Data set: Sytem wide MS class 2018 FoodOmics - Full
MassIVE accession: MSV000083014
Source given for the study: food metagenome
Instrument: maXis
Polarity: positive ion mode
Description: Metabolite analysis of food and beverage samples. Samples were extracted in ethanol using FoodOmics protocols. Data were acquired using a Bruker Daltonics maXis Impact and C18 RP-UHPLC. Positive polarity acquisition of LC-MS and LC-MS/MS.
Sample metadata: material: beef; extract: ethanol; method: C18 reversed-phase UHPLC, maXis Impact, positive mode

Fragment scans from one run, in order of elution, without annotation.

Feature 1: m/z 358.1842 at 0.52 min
10-30%: [70.0669, 84.0820, 185.0918, 199.1067, 201.1222, 204.1338, 261.1559]
>30%: [86.0974, 129.1021, 186.1228]

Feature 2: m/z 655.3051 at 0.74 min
<10%: [346.1734, 381.2119, 409.2109, 541.2545]
10-30%: [213.0862, 310.1381, 312.1554, 558.2507, 638.2814]
>30%: [655.3062]

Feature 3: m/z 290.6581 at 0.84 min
<10%: [120.0791, 129.1020, 255.1465]
10-30%: [70.0667, 72.0817, 199.1099, 204.1342, 227.1028]
>30%: [110.0713, 156.0760]

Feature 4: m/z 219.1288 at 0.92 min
<10%: [83.0591, 93.0459, 95.0587, 111.0738, 135.0901, 136.0855, 166.0618, 207.1223]
10-30%: [162.1033]
>30%: [110.0716]

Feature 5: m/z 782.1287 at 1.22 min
<10%: [162.1115, 623.0316]
10-30%: [145.0837, 161.1064, 622.0269]
>30%: [144.0806]

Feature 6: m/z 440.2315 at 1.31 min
<10%: [320.1709]
10-30%: [121.0640, 183.1114, 187.1085, 231.1472, 284.1599, 304.1704, 394.2240]
>30%: [303.1695, 440.2281]

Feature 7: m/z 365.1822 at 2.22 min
10-30%: [91.0555, 119.0490, 147.0401, 183.1480, 235.1176, 281.1205, 356.1528]
>30%: [124.0866, 136.0758, 227.1151]

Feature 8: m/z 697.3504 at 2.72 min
10-30%: [155.0802, 183.1507, 211.1448, 337.2213, 343.1976, 365.2178, 400.2200, 697.3530]
>30%: [497.2713, 498.2727]

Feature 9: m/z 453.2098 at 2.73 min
<10%: [121.0845, 140.0821, 272.1721]
10-30%: [175.1154, 205.0976, 288.0847]
>30%: [120.0809, 177.1019, 255.1461, 343.2094]

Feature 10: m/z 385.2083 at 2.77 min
10-30%: [70.0667, 84.0825, 169.0979, 240.1335, 260.1972, 342.1286]
>30%: [129.1020, 141.1020, 185.0908, 213.0863]

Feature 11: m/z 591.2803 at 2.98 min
10-30%: [183.1476, 211.1421, 224.1016, 355.1960, 373.1521]
>30%: [155.0814, 242.1128, 478.1956, 479.2001, 591.2800]

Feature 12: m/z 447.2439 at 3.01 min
<10%: [141.1013, 156.1008, 202.1247, 230.1197, 316.1504]
10-30%: [183.1112, 219.1329]
>30%: [86.0969, 201.1223, 229.1172]

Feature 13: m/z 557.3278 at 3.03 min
10-30%: [456.2830]
>30%: [147.0753, 169.1328, 171.1119, 197.1273, 199.1070, 260.1586, 298.1750, 411.2610, 557.3276]

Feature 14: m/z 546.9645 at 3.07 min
10-30%: [70.0668, 226.1528, 240.1325, 266.1480, 364.2007, 408.2209, 505.2769]
>30%: [141.1009, 169.0965, 337.1855]

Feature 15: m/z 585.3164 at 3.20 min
10-30%: [86.0960, 196.0573, 327.1688, 439.2488, 585.3150]
>30%: [147.0741, 185.0891, 213.0835, 260.1563, 326.1662]

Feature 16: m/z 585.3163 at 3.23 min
10-30%: [196.0574, 308.1554, 327.1699, 439.2491]
>30%: [86.0961, 147.0738, 185.0891, 213.0835, 260.1564, 326.1665]

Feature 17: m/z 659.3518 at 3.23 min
10-30%: [364.1960]
>30%: [141.1003, 169.0944, 240.1309, 266.1457, 337.1818, 408.2175, 448.2417, 505.2695, 576.3048]

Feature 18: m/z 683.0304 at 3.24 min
10-30%: [309.1878, 338.1848, 448.2422, 673.3572]
>30%: [141.0998, 169.0945, 240.1297, 266.1461, 337.1822, 505.2702]

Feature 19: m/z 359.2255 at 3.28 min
<10%: [84.0823, 136.0735, 144.1211, 213.1209]
10-30%: [120.0784, 129.1011, 171.1110, 189.1215]
>30%: [86.0967, 143.1161]

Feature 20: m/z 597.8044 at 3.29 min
<10%: [185.0927, 385.2019]
10-30%: [197.1256, 231.0949, 384.7028, 539.2891, 557.3176]
>30%: [169.1323, 203.1015, 556.3160]

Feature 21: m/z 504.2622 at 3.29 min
10-30%: [86.0959, 120.0795, 129.1036, 143.1161, 159.0753, 201.1230, 219.1307, 286.1403]
>30%: [187.1048, 215.1008]

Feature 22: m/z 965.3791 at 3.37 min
<10%: [296.1219, 376.1471, 430.1902]
10-30%: [212.1010, 345.1023, 394.1759, 508.2014, 573.2103]
>30%: [393.1734, 965.3781]

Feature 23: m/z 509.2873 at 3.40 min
<10%: [70.0666, 188.1457, 201.1197]
10-30%: [86.0955, 129.1008, 142.1226, 169.0966, 183.1466]
>30%: [136.0742, 187.1424]

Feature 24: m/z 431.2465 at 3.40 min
10-30%: [70.0666, 86.0970, 129.1022, 201.1219, 231.1675]
>30%: [169.1316, 171.1107, 197.1261, 199.1047, 328.2200]

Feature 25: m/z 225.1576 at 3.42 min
<10%: [70.0659, 95.0600, 109.0747, 112.0938, 123.0881, 137.1062]
10-30%: [110.0815]
>30%: [111.0909, 225.1579]

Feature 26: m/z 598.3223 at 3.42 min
10-30%: [338.1879]
>30%: [116.0696, 141.1006, 169.0961, 266.1475, 284.1575, 337.1842, 408.2215, 505.2755, 576.3096]

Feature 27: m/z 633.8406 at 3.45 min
10-30%: [338.1868, 408.2194]
>30%: [116.0695, 141.1011, 169.0950, 240.1313, 266.1466, 284.1578, 337.1840, 505.2729]

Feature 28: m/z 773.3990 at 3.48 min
<10%: [141.1013, 342.2000, 357.1754, 414.1962]
10-30%: [169.0946, 201.1220, 229.1164, 256.1275, 433.2086]
>30%: [432.2055]

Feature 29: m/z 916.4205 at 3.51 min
10-30%: [554.2709, 585.2086]
>30%: [342.1259, 441.1925, 457.1537, 627.2610, 684.2781, 685.2796, 797.3615, 916.4218]

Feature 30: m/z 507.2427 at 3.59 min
10-30%: [70.0667, 233.1264, 247.1279, 345.1829, 376.1520, 507.2408]
>30%: [136.0746, 185.0900, 213.0855, 344.1790]
